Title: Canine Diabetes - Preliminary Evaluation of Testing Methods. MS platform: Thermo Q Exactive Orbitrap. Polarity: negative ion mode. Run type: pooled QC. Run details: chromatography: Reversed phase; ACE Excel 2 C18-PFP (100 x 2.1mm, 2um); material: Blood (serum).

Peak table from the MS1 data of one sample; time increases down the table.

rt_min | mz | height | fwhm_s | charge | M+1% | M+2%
8.09 | 231.0873 | 1.5e5 | 2 | 1 | 10 | -
8.09 | 141.0922 | 9.1e4 | 2 | - | - | -
8.09 | 321.0567 | 8.0e4 | 2 | 1 | 15 | -
8.09 | 383.0272 | 5.8e4 | 2 | - | - | -
8.10 | 221.0585 | 9.1e4 | 2 | 1 | 12 | 30
8.10 | 286.0889 | 6.5e4 | 2 | 1 | 19 | -
8.10 | 218.1013 | 4.3e5 | 2 | 1 | 15 | -
8.10 | 283.0698 | 3.1e5 | 2 | 1 | 12 | -
8.10 | 345.0403 | 9.7e4 | 2 | 1 | 21 | -
8.10 | 251.0588 | 5.8e4 | 1 | - | - | -
8.11 | 98.0245 | 9.3e4 | 8 | - | - | -
8.11 | 351.0571 | 7.8e4 | 2 | 1 | 15 | -
8.11 | 201.0769 | 6.3e4 | 3 | - | - | -
8.11 | 157.0871 | 7.0e4 | 3 | - | - | -
8.12 | 247.1186 | 2.7e5 | 2 | 1 | 12 | -
8.12 | 119.9470 | 1.2e5 | 65 | - | - | -
8.12 | 233.0135 | 6.8e4 | 2 | - | - | -
8.12 | 139.0765 | 2.8e5 | 2 | 1 | 9 | -
8.12 | 183.0662 | 2.5e5 | 2 | 1 | 9 | -
8.12 | 243.1349 | 5.6e4 | 2 | - | - | -
8.13 | 245.0123 | 8.0e4 | 3 | - | - | -
8.13 | 153.0193 | 1.7e5 | 2 | 1 | 5 | -
8.14 | 261.1342 | 3.4e5 | 2 | 1 | 14 | 2
8.14 | 213.0184 | 1.3e5 | 2 | - | - | -
8.14 | 230.1397 | 1.4e5 | 2 | 1 | 11 | -
8.15 | 201.1133 | 8.3e4 | 2 | 1 | 12 | -
8.16 | 215.0019 | 1.1e5 | 4 | 1 | 10 | -
8.16 | 189.1132 | 7.2e4 | 2 | 1 | 10 | -
8.18 | 230.9967 | 1.2e5 | 3 | 1 | 10 | 24
8.20 | 180.8996 | 1.0e5 | 93 | - | - | -
8.20 | 258.9916 | 6.1e4 | 4 | 1 | 14 | -
8.21 | 139.0765 | 3.7e5 | 2 | 1 | 10 | -
8.22 | 251.0535 | 9.8e4 | 2 | 1 | 11 | 8
8.23 | 232.1168 | 7.2e4 | 2 | 1 | 18 | -
8.23 | 175.0973 | 6.2e4 | 2 | - | - | -
8.23 | 240.0853 | 5.9e4 | 2 | - | - | -
8.24 | 79.9565 | 1.0e5 | 2 | - | - | -
8.24 | 269.9608 | 1.5e5 | 4 | 1 | 9 | 40
8.24 | 92.0250 | 9.2e4 | 5 | - | - | -
8.24 | 93.0075 | 9.0e4 | 391 | - | - | -
8.24 | 273.0075 | 8.5e4 | 3 | 1 | 14 | -
8.25 | 296.9797 | 9.0e4 | 4 | 1 | 9 | -
8.25 | 261.1238 | 6.7e4 | 2 | 1 | 15 | -
8.25 | 446.9939 | 5.7e4 | 3 | 1 | 18 | -
8.25 | 341.9599 | 1.6e5 | 3 | 1 | 11 | -
8.25 | 347.9769 | 1.2e5 | 4 | 1 | 13 | -
8.25 | 79.9566 | 1.0e5 | 2 | - | - | -
8.26 | 158.0822 | 1.5e5 | 2 | 1 | 7 | -
8.29 | 92.0250 | 9.2e4 | 3 | - | - | -
8.29 | 99.0084 | 1.9e5 | 2 | 1 | 5 | -
8.29 | 271.0798 | 1.7e5 | 2 | 1 | 12 | -
8.29 | 243.1236 | 6.9e4 | 2 | 1 | 13 | -
8.31 | 240.9812 | 2.9e5 | 3 | 1 | 12 | 5
8.32 | 226.9276 | 5.7e4 | 92 | - | - | -
8.33 | 247.1185 | 2.0e5 | 2 | 1 | 10 | -
8.34 | 92.0250 | 9.7e4 | 3 | - | - | -
8.34 | 202.1084 | 9.5e4 | 2 | 1 | 10 | -
8.35 | 203.0019 | 3.4e5 | 3 | 1 | 8 | 4
8.37 | 171.0664 | 1.8e5 | 2 | 1 | 8 | -
8.37 | 92.0250 | 9.3e4 | 1 | - | - | -
8.37 | 304.9139 | 1.5e5 | 45 | - | - | -
8.38 | 180.9732 | 4.6e5 | 172 | 1 | 4 | -
8.39 | 197.9632 | 1.0e5 | 40 | - | - | -
8.39 | 170.9444 | 8.1e4 | 59 | - | - | -
8.40 | 92.0066 | 2.0e5 | 60 | - | - | -
8.40 | 89.0240 | 1.8e5 | 10 | - | - | -
8.40 | 92.0250 | 9.9e4 | 4 | - | - | -
8.40 | 261.1340 | 6.0e4 | 2 | - | - | -
8.40 | 153.0192 | 5.8e4 | 2 | - | - | -
8.41 | 243.1236 | 1.7e5 | 2 | 1 | 15 | -
8.41 | 129.9758 | 1.5e5 | 37 | - | - | -
8.41 | 321.0566 | 4.2e5 | 2 | 1 | 11 | 2
8.41 | 221.0585 | 3.9e5 | 2 | 1 | 11 | 33
8.41 | 383.0271 | 2.4e5 | 3 | 1 | 14 | -
8.41 | 331.0120 | 2.0e5 | 2 | 1 | 15 | 10
8.41 | 310.9546 | 1.8e5 | 2 | 1 | 13 | 60
8.41 | 164.9570 | 1.6e5 | 93 | - | - | -
8.41 | 170.8710 | 1.6e5 | 3 | - | - | -
8.41 | 305.0109 | 1.5e5 | 2 | 1 | 10 | 26
8.41 | 371.1710 | 1.2e5 | 1 | 1 | 18 | -
8.41 | 455.1237 | 1.1e5 | 1 | 1 | 18 | -
8.41 | 243.0402 | 1.0e5 | 2 | - | - | -
8.41 | 172.8678 | 9.2e4 | 3 | - | - | -
8.41 | 320.9832 | 8.9e4 | 1 | 1 | 16 | 42
8.41 | 93.0075 | 8.8e4 | 7 | - | - | -
8.41 | 126.8810 | 8.4e4 | 2 | - | - | -
8.41 | 311.0279 | 7.7e4 | 2 | - | - | -
8.41 | 270.0593 | 7.7e4 | 2 | - | - | -
8.41 | 389.0442 | 6.3e4 | 2 | - | - | -
8.41 | 451.0143 | 5.9e4 | 3 | - | - | -
8.41 | 372.9983 | 5.8e4 | 2 | - | - | -
8.41 | 287.0230 | 2.9e5 | 3 | 1 | 12 | 4
8.41 | 203.0826 | 1.5e5 | 2 | 1 | 15 | -
8.41 | 176.0718 | 9.0e4 | 2 | - | - | -
8.41 | 162.9824 | 8.4e4 | 131 | - | - | -
8.42 | 217.1080 | 2.7e5 | 2 | 1 | 10 | -
8.42 | 89.0240 | 1.8e5 | 49 | - | - | -
8.42 | 202.1084 | 1.4e5 | 2 | 1 | 9 | -
8.45 | 295.9571 | 6.5e4 | 3 | - | - | -
8.45 | 92.0250 | 1.0e5 | 6 | - | - | -
8.46 | 200.1291 | 4.0e5 | 2 | 1 | 11 | -
8.46 | 98.0245 | 7.6e4 | 23 | - | - | -
8.46 | 253.1057 | 2.0e5 | 2 | 1 | 11 | -
8.46 | 215.0923 | 1.0e5 | 4 | 1 | 11 | -
8.47 | 230.0127 | 3.9e5 | 3 | 1 | 9 | 4
8.50 | 159.1026 | 9.0e4 | 2 | - | - | -
8.51 | 316.0348 | 2.5e5 | 2 | 1 | 14 | -
8.51 | 384.0225 | 8.9e4 | 2 | 1 | 16 | -
8.51 | 115.0035 | 2.0e5 | 2 | 1 | 4 | -
8.51 | 322.0518 | 1.9e5 | 2 | 1 | 12 | -
8.51 | 290.0411 | 1.7e5 | 2 | 1 | 11 | 37
8.51 | 157.0870 | 8.2e4 | 2 | 1 | 14 | -
8.51 | 487.1547 | 6.8e4 | 2 | 1 | 23 | -
8.51 | 257.9341 | 6.0e4 | 2 | - | - | -
8.51 | 114.0195 | 1.6e5 | 3 | 1 | 6 | -
8.51 | 253.0846 | 6.6e4 | 2 | - | - | -
8.52 | 285.0956 | 3.5e5 | 2 | 1 | 12 | -
8.52 | 347.0660 | 8.6e4 | 2 | 1 | 15 | -
8.52 | 243.0330 | 8.3e4 | 4 | 1 | 12 | -
8.52 | 353.0828 | 5.8e4 | 2 | - | - | -
8.53 | 361.2232 | 1.5e5 | 2 | 1 | 19 | -
8.54 | 283.0822 | 2.9e5 | 2 | 1 | 14 | -
8.55 | 121.0296 | 3.4e5 | 3 | 1 | 6 | -
8.55 | 212.0022 | 2.4e5 | 4 | 1 | 10 | 5
8.55 | 151.0401 | 4.1e5 | 2 | 1 | 5 | -
8.55 | 209.0583 | 1.5e5 | 2 | 1 | 10 | 32
8.55 | 247.0054 | 9.9e4 | 2 | - | - | -
8.55 | 107.0500 | 9.0e4 | 2 | - | - | -
8.56 | 263.0512 | 3.8e5 | 2 | 1 | 11 | -
8.56 | 369.1531 | 2.1e5 | 1 | 1 | 19 | -
8.56 | 325.0216 | 1.9e5 | 2 | 1 | 14 | -
8.56 | 111.0815 | 1.5e5 | 2 | 1 | 9 | -
8.56 | 231.0405 | 1.5e5 | 2 | 1 | 12 | 30
8.56 | 273.0066 | 1.4e5 | 2 | 1 | 13 | 9
8.56 | 241.0694 | 1.2e5 | 2 | 1 | 6 | -
8.56 | 385.1177 | 1.1e5 | 1 | 1 | 13 | -
8.56 | 253.0223 | 1.0e5 | 2 | - | - | -
8.56 | 391.1352 | 9.4e4 | 1 | 1 | 15 | -
8.56 | 271.0585 | 7.8e4 | 2 | - | - | -
8.56 | 407.1001 | 5.6e4 | 1 | - | - | -
8.56 | 212.9791 | 2.8e5 | 5 | 1 | 5 | -
8.57 | 168.9894 | 2.7e5 | 5 | 1 | 4 | -
8.57 | 215.0922 | 8.1e4 | 3 | - | - | -
8.57 | 146.9661 | 7.3e4 | 48 | - | - | -
8.57 | 242.9967 | 3.3e5 | 3 | 1 | 10 | 4
8.57 | 372.1117 | 6.5e4 | 2 | 1 | 25 | -
8.58 | 197.0818 | 1.2e5 | 2 | 1 | 11 | -
8.61 | 285.0955 | 2.1e5 | 2 | 1 | 13 | -
8.61 | 175.0973 | 1.0e5 | 12 | - | - | -
8.62 | 93.0075 | 9.1e4 | 25 | - | - | -
8.63 | 209.0455 | 3.3e5 | 2 | 1 | 8 | -
8.63 | 79.9564 | 2.9e5 | 1 | - | - | -
8.64 | 361.2231 | 2.5e5 | 2 | 1 | 21 | -
8.64 | 176.9605 | 6.9e4 | 177 | - | - | -
8.64 | 245.0483 | 1.2e5 | 3 | - | - | -
8.64 | 231.1235 | 1.2e5 | 2 | - | - | -
8.64 | 186.7438 | 8.6e4 | 1 | - | - | -
8.65 | 271.9845 | 2.1e5 | 6 | - | - | -
8.65 | 190.0145 | 6.3e4 | 3 | - | - | -
8.65 | 420.0789 | 1.5e5 | 2 | 1 | 21 | -
8.65 | 266.9640 | 1.2e5 | 3 | - | - | -
8.65 | 458.9759 | 9.6e4 | 3 | 1 | 30 | -
8.65 | 298.9843 | 6.9e4 | 3 | - | - | -
8.65 | 390.9691 | 5.7e4 | 4 | - | - | -
8.66 | 244.9655 | 4.6e5 | 5 | 1 | 10 | 37
8.66 | 79.9565 | 4.4e5 | 3 | - | - | -
8.66 | 375.0212 | 2.4e5 | 2 | 1 | 17 | -
8.66 | 82.9715 | 9.5e4 | 62 | - | - | -
8.66 | 464.9901 | 6.3e4 | 3 | - | - | -
8.66 | 164.8362 | 2.2e5 | 3 | - | - | -
8.66 | 332.9369 | 1.5e5 | 3 | - | - | -
8.66 | 170.8330 | 5.9e4 | 3 | - | - | -
8.66 | 312.9532 | 5.7e4 | 4 | - | - | -
8.66 | 192.0660 | 2.4e5 | 2 | - | - | -
8.66 | 384.9524 | 2.1e5 | 4 | 1 | 13 | -
8.66 | 187.2744 | 1.3e5 | 3 | - | - | -
8.66 | 392.0484 | 7.6e4 | 2 | 1 | 13 | -
8.67 | 306.9366 | 9.7e4 | 4 | - | - | -
8.67 | 256.9886 | 9.5e4 | 4 | - | - | -
8.67 | 306.9656 | 5.7e4 | 3 | - | - | -
8.68 | 186.7364 | 1.1e5 | 4 | - | - | -
8.68 | 158.9786 | 1.9e5 | 93 | - | - | -
8.68 | 159.1025 | 1.4e5 | 2 | - | - | -
8.70 | 241.0172 | 1.0e5 | 3 | - | - | -
8.71 | 178.9489 | 1.2e5 | 94 | - | - | -
8.71 | 145.0869 | 6.5e4 | 7 | - | - | -
8.71 | 199.0974 | 2.3e5 | 2 | 1 | 10 | -
8.71 | 175.9594 | 1.7e5 | 94 | - | - | -
8.71 | 259.1184 | 1.2e5 | 2 | 1 | 13 | -
8.72 | 92.0066 | 2.1e5 | 20 | - | - | -
8.72 | 275.1500 | 1.1e5 | 2 | 1 | 17 | -
8.73 | 261.1343 | 6.4e4 | 2 | 1 | 13 | -
8.73 | 233.0429 | 8.1e4 | 3 | 1 | 12 | -
8.74 | 255.1239 | 6.0e4 | 2 | - | - | -
8.75 | 182.9885 | 2.9e5 | 23 | - | - | -
8.75 | 228.9936 | 9.2e4 | 20 | - | - | -
8.75 | 457.2057 | 1.7e5 | 2 | 1 | 22 | -
8.75 | 263.1135 | 1.4e5 | 2 | 1 | 14 | -
8.75 | 471.2366 | 9.7e4 | 2 | 1 | 17 | 41
8.75 | 481.2649 | 7.9e4 | 2 | 1 | 36 | -
